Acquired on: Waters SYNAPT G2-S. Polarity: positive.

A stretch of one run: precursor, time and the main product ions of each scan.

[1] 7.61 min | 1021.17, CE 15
strong (>30%): 1021.24 1021.46
medium (5-30%): 129.10 631.40 825.50 888.98 948.44 951.63 984.05 997.30 1004.92 1010.09 1011.96 1012.97 1014.26 1015.46 1016.02 1016.35 1017.16 1018.15 1019.00 1020.78 1021.05

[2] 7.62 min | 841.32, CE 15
strong (>30%): 84.08 86.10 129.10 593.67 631.39 694.38 699.39 717.43 717.93 774.47 778.27 815.50 816.49 820.73 824.49 824.99 825.49 837.66 838.13 839.05 839.43 841.26 841.31 841.49 841.56
medium (5-30%): 830.00 839.07 841.20

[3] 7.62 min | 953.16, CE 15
strong (>30%): 953.36 953.43
medium (5-30%): 86.10 288.10 717.42 717.93 775.49 824.48 824.99 841.34 890.01 912.31 927.05 939.95 940.89 944.94 946.13 950.20 951.02 951.21 953.23

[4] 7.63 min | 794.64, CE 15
strong (>30%): 84.04 84.08 86.10 120.08 129.10 631.40 666.93 693.38 699.06 699.39 717.42 717.93 780.72 792.12
medium (5-30%): 70.06 80.87 104.05 136.07 187.14 616.34 699.72 730.38 759.45 773.97 780.85 784.19 794.81 794.91

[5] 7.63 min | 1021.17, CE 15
strong (>30%): 1021.09 1021.24 1021.39 1021.45
medium (5-30%): 84.08 120.08 129.10 717.42 824.99 915.66 986.86 1004.53 1006.46 1011.32 1013.37 1014.37 1014.91 1016.11 1016.94 1017.19 1018.51 1018.88 1020.78

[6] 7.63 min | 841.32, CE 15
strong (>30%): 84.08 120.08 129.10 342.12 699.38 717.42 822.56 824.49 825.00 825.49 830.61 831.25 831.81 837.02 839.02 839.13 839.31 839.49 841.20 841.25 841.31 841.38 841.42
medium (5-30%): 660.88 774.47 824.98 835.43 841.55

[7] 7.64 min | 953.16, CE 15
strong (>30%): 824.99 951.62 953.09 953.36
medium (5-30%): 86.10 129.10 630.92 824.49 911.04 916.55 930.20 934.30 937.57 939.69 940.55 942.09 946.97 948.08 949.38 949.86 950.36 950.70 953.20

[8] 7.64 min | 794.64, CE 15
strong (>30%): 84.08 86.10 120.08 129.10 699.39 717.42 717.92 717.94 754.49 759.27 759.64 767.20 769.08 773.82 773.97 778.03 786.87 790.10 790.78 791.79 792.52 792.57 792.67 792.73 792.75 792.88 792.90 792.91

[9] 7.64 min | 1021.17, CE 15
strong (>30%): 1021.38 1021.46
medium (5-30%): 360.66 824.99 828.84 864.01 980.01 990.70 1004.91 1006.00 1008.94 1009.77 1010.16 1013.42 1014.18 1015.78 1016.26 1017.85 1018.27 1018.89 1019.16 1021.11

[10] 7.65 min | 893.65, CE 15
strong (>30%): 84.08 96.73 120.08 129.10 694.62 717.42 763.70 770.51 773.97 794.70 818.17 827.09 829.85 849.95 866.88 869.90 883.31 885.32 891.39 891.72 891.82 893.42 893.63 893.71 893.75 893.84 893.91 893.94

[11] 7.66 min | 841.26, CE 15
strong (>30%): 54.83 86.10 120.08 129.10 717.42 717.43 745.79 772.54 774.60 802.37 811.18 815.32 818.11 824.49 824.99 828.38 829.00 831.15 831.43 835.01 835.35 839.02 839.23 839.48 840.90 841.44 841.55 841.62

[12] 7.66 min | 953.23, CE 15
strong (>30%): 953.23 953.29 953.36 953.42 953.49 953.56 953.63
medium (5-30%): 824.49 870.75 896.67 902.40 915.38 925.88 927.29 928.89 929.63 934.89 940.56 940.84 942.13 942.21 946.40 950.50 951.14 953.03 953.08 953.44 953.51

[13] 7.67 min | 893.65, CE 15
strong (>30%): 84.08 120.08 129.10 717.43 717.93 740.73 750.80 860.79 872.08 878.19 879.23 881.95 886.16 887.01 889.95 890.76 891.12 891.51 891.77 893.32 893.65 893.86
medium (5-30%): 773.97 824.50 861.14 876.94

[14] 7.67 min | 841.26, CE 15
strong (>30%): 84.08 86.10 120.08 129.10 699.06 699.39 717.43 717.93 735.14 771.94 801.45 815.83 815.86 824.48 824.99 825.36 825.49 825.92 830.33 830.43 830.71 831.09 839.30 839.43 839.66 841.20 841.37 841.57

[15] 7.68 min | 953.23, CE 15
strong (>30%): 953.16 953.29 953.49 953.62
medium (5-30%): 84.08 120.08 129.10 676.13 717.42 732.72 824.49 824.99 846.31 892.32 937.08 939.80 941.65 945.25 945.59 948.51 949.63 950.45 951.29 952.85

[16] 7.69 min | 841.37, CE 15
strong (>30%): 84.08 129.10 717.43 757.27 764.95 817.19 819.22 819.97 824.49 829.14 830.01 831.77 835.45 837.97 838.14 838.18 839.22 841.06 841.17 841.19 841.38 841.63
medium (5-30%): 86.10 699.05 737.65 786.61 824.09 829.24

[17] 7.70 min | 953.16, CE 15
strong (>30%): 876.65 920.19 941.96 952.82 953.22 953.30 953.49
medium (5-30%): 120.08 574.86 717.43 824.49 824.99 885.65 908.97 909.69 929.68 940.53 941.00 941.48 943.60 944.69 945.58 946.70 947.22 951.36

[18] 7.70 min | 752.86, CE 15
strong (>30%): 84.08 86.10 120.08 129.10 185.44 521.04 550.33 621.35 697.33 717.42 717.93 741.91 744.43 749.17 750.56
medium (5-30%): 187.14 342.13 566.85 612.13 637.44 705.23 706.12 722.22 722.25 741.39 743.76 745.10 752.93

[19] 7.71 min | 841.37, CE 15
strong (>30%): 84.08 86.10 120.08 129.10 699.38 717.43 717.93 720.46 787.96 789.52 793.01 793.07 797.33 802.99 814.22 818.12 819.71 823.49 824.49 838.61 839.32 839.37 839.43 839.49 841.03 841.21 841.61 841.72

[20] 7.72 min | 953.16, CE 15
strong (>30%): 717.43 866.72 910.71 911.31 915.46 924.45 925.07 941.81 942.23 948.82 949.64 950.03 950.96 953.10 953.29 953.36 953.55
medium (5-30%): 824.49 876.79 889.24 893.64 908.73 921.89 932.71 937.56

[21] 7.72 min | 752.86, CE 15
strong (>30%): 84.08 110.07 120.08 129.10 136.08 181.06 550.33 717.43 717.90 717.94 720.01
medium (5-30%): 86.10 631.90 645.86 648.69 659.55 678.75 688.16 698.05 701.82 702.02 703.48 704.39 706.92 709.37 722.99 729.98 740.38

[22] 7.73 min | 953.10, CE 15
strong (>30%): 108.74 128.98 800.24 827.94 838.22 845.22 853.89 856.03 878.86 893.37 913.55 913.99 920.29 927.53 928.71 930.66 941.57 947.26 951.14 951.56 953.10 953.16 953.23 953.29 953.36 953.42 953.47 953.50

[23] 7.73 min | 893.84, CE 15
strong (>30%): 52.75 84.08 120.08 129.10 699.40 717.43 717.93 760.69 824.98 860.52 862.92 864.83 882.25 883.76 888.47 889.09 889.97 891.65 891.79 891.91 893.62 893.69 893.70 893.78 893.83 893.97 894.03 894.08

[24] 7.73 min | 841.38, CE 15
strong (>30%): 84.08 120.08 129.10 136.07 705.55 711.40 733.57 776.17 813.76 818.66 821.57 824.50 824.99 829.86 831.44 832.36 832.45 832.93 834.88 835.19 837.40 839.03 839.43 841.44 841.49 841.53 841.61 841.67

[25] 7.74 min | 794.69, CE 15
strong (>30%): 84.08 86.10 120.08 129.10 136.07 659.74 699.39 717.43 717.92 729.65 736.92 758.71 774.00 775.76 776.23 777.99 778.80 784.03 784.91 790.17 790.88 791.86 792.52 792.81 792.83 793.05 794.30 794.42

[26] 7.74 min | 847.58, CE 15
strong (>30%): 70.06 136.17 622.08 653.80 680.99 716.89 733.94 736.77 741.42 772.55 798.28 800.72 830.72 834.71 838.66 842.86 847.47 847.48 847.90 847.96
medium (5-30%): 159.09 774.22 780.21 812.01 818.66 821.41 843.49 845.81

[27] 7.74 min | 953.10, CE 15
strong (>30%): 951.06 953.20 953.23 953.29 953.35
medium (5-30%): 717.42 824.99 843.91 910.40 928.13 930.83 932.70 937.88 941.05 942.15 942.35 943.11 944.16 945.02 947.02 947.80 950.21 950.42 950.83 951.43 953.15 953.42 953.44

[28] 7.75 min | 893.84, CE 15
strong (>30%): 129.10 690.69 717.42 824.49 843.98 858.27 858.66 865.16 867.38 875.44 886.84 889.99 890.52 891.57 891.60 891.91 892.09 892.21 893.45 893.52 893.69 893.72 893.74 893.77 893.83 893.85 894.15 894.17

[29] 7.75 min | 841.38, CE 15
strong (>30%): 84.08 86.10 129.10 717.43 717.92 720.74 732.05 762.79 785.46 795.29 796.05 817.88 830.99 831.39 833.89 838.50 838.72 839.17 839.22 839.44 839.64 839.67 839.76 841.26 841.43 841.50 841.55 841.75

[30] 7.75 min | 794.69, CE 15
strong (>30%): 84.08 86.10 120.08 129.10 136.07 631.40 631.90 665.38 672.36 704.28 717.42 717.93 728.89 738.26 749.69 756.16 764.69 766.11 775.84 779.00 782.42 785.00 786.25 792.69 792.73 793.18 794.51 794.68

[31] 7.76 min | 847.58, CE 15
strong (>30%): 628.27 650.33 674.65 698.06 722.78 730.02 764.13 772.25 779.81 782.42 785.90 809.07 811.53 821.46 822.86 823.43 825.95 826.29 830.12 831.01 835.49 839.98 842.79 842.89 844.11 847.63 847.72 847.77

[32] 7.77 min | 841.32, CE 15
strong (>30%): 53.46 67.80 84.08 84.14 106.25 129.10 142.60 168.76 201.59 675.38 712.39 729.61 741.25 748.25 753.23 768.64 778.34 782.63 790.61 801.82 812.08 822.02 824.37 828.94 831.99 835.24 835.69 839.62

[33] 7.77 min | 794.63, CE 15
strong (>30%): 84.08 86.10 107.61 120.08 129.10 136.07 623.33 627.13 700.05 704.61 717.93 719.37 730.22 741.36 756.41 771.28 781.00 781.93 782.16 784.18 785.37 787.70 788.96 792.85 793.08 794.41 794.63 794.86

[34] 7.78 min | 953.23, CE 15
strong (>30%): 945.41 951.28 953.17 953.35 953.49 953.63
medium (5-30%): 120.08 129.10 717.43 717.92 822.57 824.49 849.55 863.10 890.51 892.29 916.99 917.68 926.24 931.41 932.14 932.79 941.84 947.06 949.71 950.47 952.96

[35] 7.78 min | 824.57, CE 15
strong (>30%): 86.10 129.10 711.39 760.01 761.70 767.42 775.69 785.62 794.22 795.56 803.98 808.27 816.94 818.03 822.51 822.80 824.30 824.50
medium (5-30%): 706.45 756.98 772.99 795.50 810.12 811.16 818.69 824.63 824.79 824.92

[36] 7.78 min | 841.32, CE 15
strong (>30%): 84.08 120.08 129.10 136.08 670.18 717.42 732.91 740.84 748.59 759.95 764.35 777.65 797.30 812.59 814.98 823.15 831.66 835.94 838.61 838.94 839.41 839.79 841.19 841.24 841.27 841.31 841.56 841.57

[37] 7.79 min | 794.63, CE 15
strong (>30%): 84.08 120.08 129.10 136.07 717.43 769.81 776.50 780.01 782.12 790.34 790.99 794.67 794.69 794.81
medium (5-30%): 86.10 574.86 593.67 709.78 717.92 719.38 730.39 760.30 766.48 768.43 768.60 779.60 782.27 794.51

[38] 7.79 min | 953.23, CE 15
strong (>30%): 866.14 919.86 938.00 939.36 941.25 953.06 953.25 953.28 953.36 953.43 953.49 953.62
medium (5-30%): 129.10 717.42 874.76 889.04 908.86 923.51 931.44 940.18 945.23 947.47 951.14 953.01 953.09 953.16 953.22 953.33

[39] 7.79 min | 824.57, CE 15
strong (>30%): 84.08 120.08 129.10 136.08 242.04 666.88 695.58 710.39 764.53 765.93 771.57 790.84 791.69 795.90 799.57 801.16 801.23 803.09 811.27 812.95 815.12 816.37 819.49 819.90 819.94 824.44 824.49 824.62

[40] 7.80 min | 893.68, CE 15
strong (>30%): 50.64 121.05 123.76 294.34 300.33 673.60 767.99 824.09 830.96 841.15 850.05 860.90 863.91 867.18 868.95 874.97 879.96 881.29 882.29 886.38 889.90 890.70 891.12 891.65 893.85 893.90 893.98 894.04

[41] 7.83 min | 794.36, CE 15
strong (>30%): 84.08 86.10 120.08 129.10 136.07 620.12 697.03 722.04 764.31 781.29 791.45 792.60
medium (5-30%): 84.04 110.07 199.07 217.13 557.19 631.40 689.13 699.73 714.97 718.43 719.63 749.04 756.83 773.68 773.97 791.43

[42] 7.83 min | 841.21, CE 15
strong (>30%): 84.08 86.10 120.08 129.10 699.06 699.39 717.42 731.89 764.24 794.91 796.13 816.42 819.47 821.61 824.91 825.33 828.26 829.14 829.92 834.75 837.12 837.21 838.31 839.20 841.19 841.20 841.47 841.49

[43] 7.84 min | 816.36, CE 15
strong (>30%): 120.08 129.10 607.42 699.55 714.89 718.55 739.51 739.74 741.02 747.21 761.46 767.74 769.47 779.37 779.41 783.34 785.59 793.77 796.57 798.23 809.42 811.82 812.16 812.88 813.57 814.22 814.40 816.28

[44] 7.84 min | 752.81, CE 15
strong (>30%): 84.04 84.08 86.10 110.07 120.08 129.10 136.08 619.22 629.32 687.08 690.16 697.56 699.61 702.03 706.55 707.97 708.77 710.35 711.34 713.34 717.43 717.92 718.93 732.82 740.40 743.33 746.71 747.45

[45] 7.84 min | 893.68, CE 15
strong (>30%): 84.08 129.10 136.07 679.58 723.10 758.83 817.18 820.14 835.20 849.15 854.92 855.07 876.33 881.66 882.03 884.30 886.18 888.69 889.09 893.36 893.45 893.68 893.73 893.79 893.83 893.90 893.98 894.02

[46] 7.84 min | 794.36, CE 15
strong (>30%): 84.04 84.08 86.10 110.07 120.08 129.10 136.07 570.03 638.83 666.04 693.15 705.66 706.19 717.43 740.73 754.25 763.48 766.29 771.18 773.87 774.48 778.44 782.16 784.45 784.53 784.88 788.82 794.39

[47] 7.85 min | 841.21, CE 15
strong (>30%): 70.06 84.08 86.10 120.08 129.10 136.07 712.80 717.43 770.04 786.56 787.30 802.01 802.63 808.17 811.41 815.36 815.86 824.49 829.27 830.02 830.14 830.33 830.59 837.85 839.36 840.88 841.31 841.53

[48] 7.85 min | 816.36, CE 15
strong (>30%): 70.06 86.10 120.08 129.10 136.08 649.28 652.72 668.83 715.51 736.86 749.34 751.41 755.12 761.99 766.03 773.29 781.34 791.53 792.89 795.46 797.96 803.92 806.77 810.57 811.05 814.40 816.43 816.50

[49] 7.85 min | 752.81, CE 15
strong (>30%): 70.07 84.08 86.10 110.07 120.08 129.10 600.25 638.90 647.85 647.97 654.93 662.89 669.57 669.87 683.88 689.95 697.97 701.31 717.43 730.70 734.80 737.74 738.17 742.55 744.29 750.08 750.51 750.63

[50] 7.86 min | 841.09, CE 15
strong (>30%): 52.03 53.77 76.02 81.84 120.08 129.10 151.36 727.79 739.87 749.18 773.17 778.10 780.80 790.88 803.33 806.23 809.26 810.48 813.55 814.57 816.41 823.33 824.56 824.75 826.30 832.32 834.17 834.23

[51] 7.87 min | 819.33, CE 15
strong (>30%): 86.10 120.08 129.10 136.08 252.34 692.62 729.10 733.57 736.27 742.36 745.23 751.60 753.28 757.35 762.93 765.24 768.07 772.86 783.69 791.26 796.22 799.05 808.51 808.60 810.21 813.11 817.47 818.98
